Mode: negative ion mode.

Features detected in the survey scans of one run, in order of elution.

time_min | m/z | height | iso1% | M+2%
39.06 | 727.212 | 1.3e3 | - | -
39.11 | 1090.550 | 9.2e3 | 54 | -
39.11 | 1158.540 | 1.3e3 | - | -
39.16 | 609.315 | 4.6e3 | 24 | -
39.16 | 354.937 | 3.6e3 | - | -
39.16 | 478.061 | 2.7e3 | - | -
39.16 | 661.386 | 1.4e3 | - | -
39.20 | 784.452 | 1.7e3 | - | -
39.20 | 725.326 | 1.5e3 | 101 | -
39.20 | 1320.666 | 1.4e3 | 119 | -
39.25 | 651.289 | 1.0e4 | 63 | -
39.25 | 1211.577 | 3.0e3 | 67 | 22
39.25 | 1325.573 | 2.1e3 | - | -
39.25 | 685.283 | 1.3e3 | 83 | -
39.30 | 660.313 | 6.4e3 | 75 | -
39.30 | 1229.624 | 2.2e3 | 65 | -
39.35 | 214.145 | 1.2e3 | - | -
39.39 | 1125.538 | 5.9e3 | 54 | -
39.44 | 1116.526 | 7.8e3 | 56 | -
39.44 | 809.254 | 3.0e3 | 50 | -
39.44 | 1002.532 | 2.8e3 | 47 | -
39.44 | 1222.504 | 2.4e3 | 74 | 92
39.44 | 1038.509 | 2.2e3 | - | -
39.44 | 855.258 | 1.9e3 | - | -
39.48 | 875.393 | 2.6e3 | 50 | -
39.48 | 1301.168 | 2.5e3 | 251 | -
39.48 | 735.347 | 1.8e3 | - | -
39.48 | 1313.605 | 1.7e3 | 94 | -
39.48 | 1122.575 | 1.2e3 | - | -
39.53 | 493.230 | 5.4e3 | 19 | -
39.57 | 312.124 | 8.6e3 | 20 | -
39.57 | 515.251 | 1.4e3 | - | -
39.62 | 787.415 | 5.0e3 | 50 | -
39.62 | 733.331 | 2.5e3 | - | -
39.62 | 962.504 | 1.2e3 | - | -
39.66 | 1145.624 | 1.3e3 | - | -
39.71 | 1150.571 | 4.9e3 | 66 | 21
39.75 | 509.240 | 1.9e3 | - | -
39.75 | 555.246 | 1.3e3 | - | -
39.85 | 477.235 | 6.8e3 | 22 | -
39.85 | 511.220 | 5.4e3 | 26 | 21
39.85 | 591.229 | 4.4e3 | 28 | -
39.85 | 699.202 | 1.9e3 | - | -
39.85 | 174.052 | 1.7e3 | - | -
39.95 | 1273.615 | 2.6e3 | 59 | -
40.04 | 725.326 | 2.1e3 | 81 | -
40.04 | 947.288 | 2.0e3 | - | -
40.04 | 1347.596 | 1.9e3 | - | -
40.04 | 479.251 | 1.9e3 | - | -
40.13 | 921.511 | 2.6e3 | - | -
40.18 | 1266.531 | 7.0e3 | 64 | 84
40.18 | 1046.559 | 3.9e3 | 49 | -
40.18 | 1222.524 | 1.8e3 | - | -
40.22 | 971.324 | 7.6e3 | 47 | 20
40.22 | 546.283 | 5.3e3 | 59 | -
40.22 | 1082.535 | 4.3e3 | 58 | 56
40.22 | 364.194 | 1.7e3 | - | -
40.22 | 1137.664 | 1.3e3 | - | -
40.26 | 609.314 | 3.0e3 | - | -
40.26 | 785.399 | 1.9e3 | - | -
40.26 | 1113.576 | 1.5e3 | - | -
40.26 | 993.328 | 1.2e3 | - | -
40.35 | 425.146 | 2.3e3 | 18 | -
40.39 | 288.947 | 8.6e3 | - | -
40.39 | 622.398 | 1.9e3 | - | -
40.44 | 993.534 | 1.9e3 | - | -
40.44 | 551.215 | 1.9e3 | - | -
40.44 | 109.481 | 1.2e3 | - | -
40.48 | 404.628 | 1.6e4 | 40 | -
40.48 | 1029.227 | 1.1e4 | 45 | 71
40.48 | 845.232 | 1.0e4 | 42 | 35
40.48 | 877.243 | 1.0e4 | 41 | -
40.48 | 269.754 | 7.5e3 | 37 | -
40.48 | 939.215 | 3.3e3 | 34 | -
40.48 | 1158.368 | 2.9e3 | 60 | -
40.48 | 361.187 | 2.5e3 | - | -
40.48 | 991.238 | 2.1e3 | - | -
40.48 | 945.231 | 1.7e3 | - | -
40.48 | 891.181 | 1.5e3 | - | -
40.48 | 913.219 | 1.4e3 | - | -
40.48 | 889.184 | 1.3e3 | - | -
40.48 | 1098.216 | 1.3e3 | 80 | -
40.48 | 917.183 | 1.2e3 | - | -
40.48 | 1136.558 | 1.2e3 | - | -
40.52 | 453.250 | 7.7e3 | 26 | -
40.52 | 921.512 | 4.3e3 | 50 | -
40.52 | 1035.505 | 1.8e3 | - | -
40.56 | 1130.544 | 3.8e3 | 54 | -
40.56 | 567.244 | 3.7e3 | 30 | -
40.56 | 673.221 | 2.8e3 | 52 | 59
40.56 | 287.953 | 1.4e3 | - | -
40.56 | 276.921 | 1.2e3 | - | -
40.60 | 219.966 | 2.7e3 | - | -
40.60 | 701.238 | 1.6e3 | 58 | -
40.60 | 290.944 | 1.5e3 | - | -
40.60 | 735.291 | 1.5e3 | - | -
40.65 | 777.322 | 2.0e3 | - | -
40.65 | 775.307 | 1.6e3 | - | -
40.65 | 546.049 | 1.3e3 | - | -
40.69 | 578.278 | 1.7e4 | 59 | -
40.69 | 1111.561 | 6.5e3 | 54 | -
40.69 | 931.294 | 6.2e3 | 54 | 16
40.69 | 1065.557 | 2.9e3 | 67 | -
40.69 | 612.272 | 2.0e3 | - | -
40.69 | 532.272 | 1.6e3 | - | -
40.69 | 695.315 | 1.5e3 | - | -
40.74 | 377.219 | 1.7e3 | - | -
40.74 | 1284.613 | 1.5e3 | 80 | -
40.79 | 839.266 | 1.2e3 | - | -
40.84 | 737.306 | 1.8e3 | - | -
40.89 | 726.333 | 1.9e3 | - | -
40.93 | 444.091 | 1.7e3 | - | -
41.07 | 174.052 | 1.9e3 | - | -
41.11 | 561.193 | 4.5e3 | 27 | -
41.11 | 442.926 | 1.9e3 | - | -
41.11 | 421.245 | 1.6e3 | - | -
41.16 | 1344.659 | 2.1e3 | - | -
41.16 | 530.899 | 1.3e3 | - | -
41.16 | 278.918 | 1.2e3 | - | -
41.25 | 421.172 | 2.4e3 | - | -
41.25 | 718.309 | 1.4e3 | - | -
41.30 | 445.245 | 3.9e3 | - | -
41.30 | 655.232 | 2.4e3 | 45 | -
41.34 | 570.070 | 5.2e3 | - | -
41.34 | 981.532 | 4.0e3 | 44 | -
41.34 | 502.084 | 2.1e3 | - | -
41.38 | 328.119 | 6.9e3 | 20 | -
41.38 | 396.107 | 1.8e3 | - | -
41.38 | 631.225 | 1.5e3 | - | -
41.38 | 572.066 | 1.2e3 | - | -
41.38 | 418.905 | 1.2e3 | - | -
41.43 | 416.908 | 1.8e3 | - | -
41.52 | 551.214 | 5.4e3 | 29 | -
41.57 | 1007.511 | 3.8e3 | 53 | -
41.61 | 836.362 | 1.4e3 | - | -
41.61 | 1011.304 | 1.2e3 | 39 | -
41.65 | 1343.657 | 3.0e3 | - | -
41.65 | 695.315 | 1.5e3 | - | -
41.65 | 541.267 | 1.2e3 | - | -
41.79 | 1120.560 | 2.3e3 | 70 | -
41.84 | 425.146 | 3.0e3 | - | -
41.88 | 597.243 | 4.2e3 | - | -
41.93 | 409.151 | 6.5e3 | 19 | -
41.93 | 455.156 | 4.8e3 | 21 | -
41.93 | 477.139 | 2.2e3 | - | -
41.93 | 629.121 | 1.6e3 | - | -
41.97 | 483.099 | 1.8e3 | 25 | 65
41.97 | 1345.673 | 1.6e3 | 50 | -
41.97 | 591.059 | 1.5e3 | - | -
41.97 | 1301.645 | 1.4e3 | - | -
41.97 | 1151.552 | 1.3e3 | - | -
42.01 | 263.129 | 8.5e3 | 13 | -
42.01 | 309.135 | 4.5e3 | 20 | -
42.01 | 331.117 | 3.0e3 | - | -
42.01 | 612.240 | 1.5e3 | - | -
42.06 | 611.330 | 2.9e3 | - | -
42.10 | 1033.527 | 1.2e3 | - | -
42.14 | 485.240 | 5.0e3 | 25 | -
42.23 | 361.187 | 3.0e3 | - | -
42.23 | 1138.570 | 2.7e3 | 61 | -
42.27 | 445.245 | 8.8e3 | 21 | -
42.32 | 532.095 | 5.8e3 | 27 | 68
42.32 | 661.235 | 4.7e3 | 35 | -
42.32 | 156.062 | 2.6e3 | - | -
42.32 | 350.099 | 2.0e3 | - | -
42.32 | 297.101 | 2.0e3 | - | -
42.32 | 600.083 | 1.5e3 | - | -
42.32 | 380.112 | 1.4e3 | - | -
42.32 | 625.258 | 1.3e3 | - | -
42.36 | 426.118 | 4.5e3 | 17 | -
42.36 | 675.326 | 1.2e3 | - | -
42.40 | 597.241 | 1.5e4 | 29 | -
42.40 | 665.229 | 1.9e3 | - | -
42.45 | 771.206 | 1.3e3 | - | -
42.49 | 422.925 | 1.3e3 | - | -
42.53 | 1162.531 | 8.3e3 | 57 | 20
42.53 | 547.274 | 2.5e3 | - | -
42.53 | 1268.510 | 2.5e3 | 74 | 88
42.53 | 1197.597 | 2.3e3 | - | -
42.53 | 1048.537 | 2.3e3 | 42 | -
42.53 | 1084.514 | 2.0e3 | 68 | 63
42.53 | 1007.510 | 1.8e3 | - | -
42.53 | 1230.520 | 1.3e3 | - | -
42.57 | 631.299 | 1.2e3 | - | -
42.62 | 698.217 | 2.1e3 | - | -
42.71 | 658.043 | 1.3e3 | - | -
42.75 | 929.441 | 5.7e3 | 55 | 19
42.75 | 322.123 | 1.3e3 | - | -
42.80 | 962.500 | 1.9e3 | - | -
42.84 | 709.301 | 2.2e3 | 72 | -
42.84 | 221.963 | 1.7e3 | - | -
42.89 | 1373.601 | 1.2e4 | 68 | 27
42.89 | 348.920 | 4.1e3 | - | -
42.93 | 834.365 | 1.8e3 | - | -
42.93 | 1050.298 | 1.2e3 | - | -
42.97 | 675.323 | 8.0e3 | 34 | -
42.97 | 710.265 | 1.7e3 | - | -
43.00 | 631.222 | 4.2e3 | - | -
43.00 | 783.203 | 2.0e3 | - | -
43.00 | 174.956 | 1.8e3 | - | -
